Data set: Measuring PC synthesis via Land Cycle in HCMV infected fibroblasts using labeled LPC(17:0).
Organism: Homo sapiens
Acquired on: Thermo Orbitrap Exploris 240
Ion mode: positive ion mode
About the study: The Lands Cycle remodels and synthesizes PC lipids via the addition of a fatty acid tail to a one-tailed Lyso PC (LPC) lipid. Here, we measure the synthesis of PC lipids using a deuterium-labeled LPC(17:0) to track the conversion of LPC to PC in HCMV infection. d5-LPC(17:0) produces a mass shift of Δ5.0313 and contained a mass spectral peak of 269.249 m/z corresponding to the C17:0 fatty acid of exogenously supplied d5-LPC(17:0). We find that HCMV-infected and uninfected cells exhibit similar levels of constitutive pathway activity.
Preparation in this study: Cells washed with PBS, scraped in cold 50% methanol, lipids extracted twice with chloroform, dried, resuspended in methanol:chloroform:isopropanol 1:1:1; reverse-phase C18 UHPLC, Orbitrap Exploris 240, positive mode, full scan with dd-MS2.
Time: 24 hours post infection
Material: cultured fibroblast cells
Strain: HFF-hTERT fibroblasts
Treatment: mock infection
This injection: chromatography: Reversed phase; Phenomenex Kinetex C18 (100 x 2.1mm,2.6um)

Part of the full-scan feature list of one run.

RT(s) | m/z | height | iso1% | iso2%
474 | 859.5229 | 2.8e5 | - | -
474 | 802.5742 | 1.9e5 | - | -
474 | 726.6601 | 1.7e5 | - | -
474 | 826.5948 | 1.6e5 | - | -
474 | 684.5891 | 1.5e5 | - | -
475 | 1148.8019 | 4.6e5 | 82 | -
475 | 782.6050 | 4.3e5 | 64 | -
475 | 858.5198 | 3.1e5 | - | -
475 | 572.4880 | 2.8e5 | - | -
475 | 903.5870 | 1.8e5 | - | -
475 | 700.6355 | 1.3e5 | - | -
476 | 763.7280 | 4.1e5 | 35 | -
476 | 1170.7838 | 3.9e5 | - | -
476 | 840.5471 | 3.7e5 | - | -
476 | 749.6146 | 2.8e5 | - | -
476 | 822.5380 | 2.4e5 | - | -
476 | 563.4642 | 2.4e5 | - | -
476 | 864.6667 | 1.1e5 | - | -
477 | 523.4719 | 3.2e5 | - | -
477 | 1220.3450 | 1.9e5 | - | -
477 | 954.7222 | 1.2e5 | - | -
478 | 902.5840 | 4.0e5 | - | -
478 | 808.6211 | 1.7e5 | - | -
478 | 852.6097 | 1.7e5 | - | -
478 | 419.3155 | 1.4e5 | - | -
479 | 850.6300 | 4.1e5 | - | -
479 | 761.6530 | 3.5e5 | - | -
479 | 852.5691 | 2.8e5 | - | -
479 | 835.5251 | 1.2e5 | - | -
480 | 816.5480 | 2.3e5 | - | -
480 | 901.6370 | 2.2e5 | - | -
480 | 850.5709 | 1.9e5 | - | -
480 | 828.6915 | 1.7e5 | - | -
480 | 841.5763 | 1.4e5 | - | -
481 | 532.4393 | 5.6e5 | - | -
481 | 515.4127 | 4.7e5 | - | -
481 | 818.6458 | 3.1e5 | - | -
481 | 634.5402 | 2.9e5 | - | -
481 | 866.5874 | 2.0e5 | - | -
481 | 892.5556 | 1.7e5 | - | -
